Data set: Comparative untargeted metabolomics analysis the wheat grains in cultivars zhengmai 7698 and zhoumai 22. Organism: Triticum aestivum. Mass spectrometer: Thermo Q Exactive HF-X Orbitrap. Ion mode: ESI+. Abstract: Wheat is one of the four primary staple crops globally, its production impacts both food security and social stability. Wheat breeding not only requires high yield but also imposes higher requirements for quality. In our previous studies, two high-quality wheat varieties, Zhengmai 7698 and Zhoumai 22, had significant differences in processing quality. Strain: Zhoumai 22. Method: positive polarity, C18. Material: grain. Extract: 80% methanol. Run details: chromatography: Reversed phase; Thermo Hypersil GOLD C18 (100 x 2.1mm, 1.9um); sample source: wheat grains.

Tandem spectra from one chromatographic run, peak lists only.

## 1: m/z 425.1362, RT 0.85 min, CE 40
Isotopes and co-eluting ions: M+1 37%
<mz_array>425.137 413.726 336.079</mz_array>
<intensity_array>100 15 13</intensity_array>

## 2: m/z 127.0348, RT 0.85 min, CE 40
<mz_array>96.504 83.679 54.396 117.040 116.773 77.775</mz_array>
<intensity_array>100 99 94 93 91 79</intensity_array>

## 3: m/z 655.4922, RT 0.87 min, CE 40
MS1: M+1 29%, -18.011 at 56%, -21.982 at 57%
<mz_array>655.490 300.947 144.060 206.860 473.372 469.023</mz_array>
<intensity_array>100 21 12 12 12 11</intensity_array>

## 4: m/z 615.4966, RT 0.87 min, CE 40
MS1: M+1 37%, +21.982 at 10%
<mz_array>615.494 300.972 81.070 67.055 95.086 214.120 55.055 93.070</mz_array>
<intensity_array>100 12 7 4 4 4 4 4</intensity_array>

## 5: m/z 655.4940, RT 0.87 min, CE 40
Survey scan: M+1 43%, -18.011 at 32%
<mz_array>655.489 300.982 300.939 475.490 551.542 291.255 99.920 59.924</mz_array>
<intensity_array>100 40 20 11 11 9 9 8</intensity_array>

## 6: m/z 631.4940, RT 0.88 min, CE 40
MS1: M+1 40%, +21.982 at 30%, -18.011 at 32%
<mz_array>631.490 300.960 393.700 629.057 275.302 153.120 69.087 52.062</mz_array>
<intensity_array>100 20 10 10 9 8 8 7</intensity_array>

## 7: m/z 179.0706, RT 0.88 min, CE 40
<mz_array>132.979 150.990 90.948 118.943 136.953 102.969 152.107 74.953 147.044 104.985 161.060 84.960 104.964 133.065 119.049 72.938 103.940 91.055 137.059 105.070 147.966 56.944</mz_array>
<intensity_array>100 31 21 20 19 15 12 11 11 11 8 7 6 6 6 6 5 5 5 5 4 4</intensity_array>

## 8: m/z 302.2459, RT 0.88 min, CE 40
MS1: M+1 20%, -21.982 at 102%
<mz_array>302.247 164.107 220.170 55.055 198.855 294.023 51.969</mz_array>
<intensity_array>100 11 10 4 4 3 3</intensity_array>

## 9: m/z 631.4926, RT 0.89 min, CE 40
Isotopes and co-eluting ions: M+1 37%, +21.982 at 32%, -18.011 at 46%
<mz_array>631.489 217.220 300.953 300.988 63.061 522.843 368.276 84.967 92.882</mz_array>
<intensity_array>100 77 19 13 10 10 10 10 9</intensity_array>

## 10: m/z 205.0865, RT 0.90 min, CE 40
<mz_array>58.066 177.956 190.997 146.060 191.973 145.967</mz_array>
<intensity_array>100 5 4 3 3 3</intensity_array>

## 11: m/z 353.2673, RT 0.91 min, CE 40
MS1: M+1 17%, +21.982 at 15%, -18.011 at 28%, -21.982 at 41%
<mz_array>353.269 300.970 218.871 95.086 226.895 75.917</mz_array>
<intensity_array>100 53 15 14 11 10</intensity_array>

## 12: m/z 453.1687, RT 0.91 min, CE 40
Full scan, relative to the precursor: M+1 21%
<mz_array>453.167 214.027 214.068 300.980 95.086 206.176 214.139 251.227 187.779 195.809 213.983</mz_array>
<intensity_array>100 88 52 20 19 19 18 17 16 16 16</intensity_array>

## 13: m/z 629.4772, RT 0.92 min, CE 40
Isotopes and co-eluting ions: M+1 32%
<mz_array>629.474 300.984 300.946 157.158 164.920 217.166</mz_array>
<intensity_array>100 23 21 15 15 14</intensity_array>

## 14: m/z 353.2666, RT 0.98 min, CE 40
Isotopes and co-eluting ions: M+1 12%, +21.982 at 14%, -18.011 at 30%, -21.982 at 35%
<mz_array>353.268 300.966 106.944 134.934</mz_array>
<intensity_array>100 40 13 11</intensity_array>

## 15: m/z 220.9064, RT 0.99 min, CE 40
<mz_array>58.066 220.906 148.076 160.076 192.911 174.901 104.107 74.061 202.896</mz_array>
<intensity_array>100 9 7 6 5 5 4 4 4</intensity_array>

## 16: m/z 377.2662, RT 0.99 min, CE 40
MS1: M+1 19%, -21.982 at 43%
<mz_array>377.267 300.977 57.071 300.941 297.814 208.883 191.879 351.777</mz_array>
<intensity_array>100 18 14 12 10 9 9 9</intensity_array>

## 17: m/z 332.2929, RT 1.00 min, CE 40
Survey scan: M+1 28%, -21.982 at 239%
<mz_array>332.292 300.977 300.942</mz_array>
<intensity_array>100 37 24</intensity_array>

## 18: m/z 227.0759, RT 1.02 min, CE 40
<mz_array>183.912 201.923 55.935 219.933 213.923 185.029 216.855 130.982 144.997 196.920 203.939 209.928 169.933 168.925 185.928 90.977 187.044 167.069 186.935 214.931 212.965 184.970</mz_array>
<intensity_array>100 48 33 13 12 11 11 11 10 10 9 8 7 7 6 6 5 5 4 3 3 3</intensity_array>

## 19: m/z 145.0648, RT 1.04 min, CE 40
<mz_array>84.960 130.981 55.935 90.948 72.938 56.943 97.999</mz_array>
<intensity_array>100 40 31 31 29 19 16</intensity_array>

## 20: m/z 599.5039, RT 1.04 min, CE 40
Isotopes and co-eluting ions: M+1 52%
<mz_array>599.500 95.086 81.070 300.951 67.055 413.092 273.335 169.067 506.944 91.024 55.055 149.120</mz_array>
<intensity_array>100 66 62 60 30 28 26 25 25 24 21 21</intensity_array>

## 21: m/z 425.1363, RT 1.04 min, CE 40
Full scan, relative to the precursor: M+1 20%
<mz_array>425.134 411.810 300.976 333.017 300.944 131.841 172.179 63.087</mz_array>
<intensity_array>100 49 44 24 24 23 22 21</intensity_array>

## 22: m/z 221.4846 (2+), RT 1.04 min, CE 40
<mz_array>58.066 104.107 160.075 148.076 174.900 202.895 216.208 192.911 161.960 74.061</mz_array>
<intensity_array>100 6 6 5 4 4 4 3 3 3</intensity_array>

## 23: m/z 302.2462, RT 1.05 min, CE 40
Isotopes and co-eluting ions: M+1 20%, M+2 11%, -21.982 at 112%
<mz_array>302.247 220.170 164.107 55.055 208.882 261.886 83.086 238.934</mz_array>
<intensity_array>100 8 6 5 4 4 3 3</intensity_array>

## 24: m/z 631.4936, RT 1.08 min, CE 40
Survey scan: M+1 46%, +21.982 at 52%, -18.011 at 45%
<mz_array>631.489 300.976 154.895 104.135 300.939 106.886</mz_array>
<intensity_array>100 17 14 12 11 11</intensity_array>

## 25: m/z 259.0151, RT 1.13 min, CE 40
<mz_array>218.984 190.989 200.973 259.014 240.952 219.985 172.978 230.969 245.230 162.994 212.958 240.917 154.968 214.938 144.983 196.928 116.988 134.999 86.994 248.980 59.033 91.059</mz_array>
<intensity_array>100 25 20 18 12 10 10 8 8 7 7 6 5 4 4 4 4 4 4 3 3 3</intensity_array>

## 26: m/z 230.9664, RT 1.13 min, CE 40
<mz_array>84.960 147.014 185.030 216.951 203.040 129.003 157.035 173.030 101.009 161.029 189.025 143.019 213.025 155.019 119.019 190.989 131.019 145.034 174.938 86.993 212.937 105.004</mz_array>
<intensity_array>100 75 70 57 56 56 38 30 29 28 26 24 23 22 22 21 17 16 15 15 15 14</intensity_array>

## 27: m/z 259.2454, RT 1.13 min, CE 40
<mz_array>218.984 190.989 219.985 200.973 240.953 162.994 230.969 172.978 134.999 245.230 191.990 240.917 214.938 212.957 116.988 215.822 91.058 86.993 248.979 84.960 201.974 144.983</mz_array>
<intensity_array>100 33 21 18 11 10 9 8 7 7 7 6 5 5 5 5 4 4 4 4 4 3</intensity_array>

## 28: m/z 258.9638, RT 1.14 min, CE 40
<mz_array>218.984 190.989 258.962 200.973 162.994 240.953 219.985 230.969 172.978 240.917 245.229 134.999 212.958 214.938 116.989 86.993 196.928 248.979 91.058 144.983 105.004 77.042</mz_array>
<intensity_array>100 29 28 17 11 10 10 9 8 8 7 6 6 5 4 4 4 4 4 4 4 3</intensity_array>

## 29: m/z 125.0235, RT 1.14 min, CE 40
<mz_array>107.001 97.029 88.991 95.934 62.936 74.911</mz_array>
<intensity_array>100 89 61 59 56 56</intensity_array>

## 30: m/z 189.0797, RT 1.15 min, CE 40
<mz_array>105.004 161.030 86.993 55.935 90.948 105.935 147.032 171.014 147.014 147.050 143.019 68.983 119.019 131.019 129.003 72.938 159.014 84.960 71.930 123.946 102.948 119.037</mz_array>
<intensity_array>100 88 67 62 54 49 47 43 43 36 34 31 28 28 26 25 23 21 21 21 21 20</intensity_array>
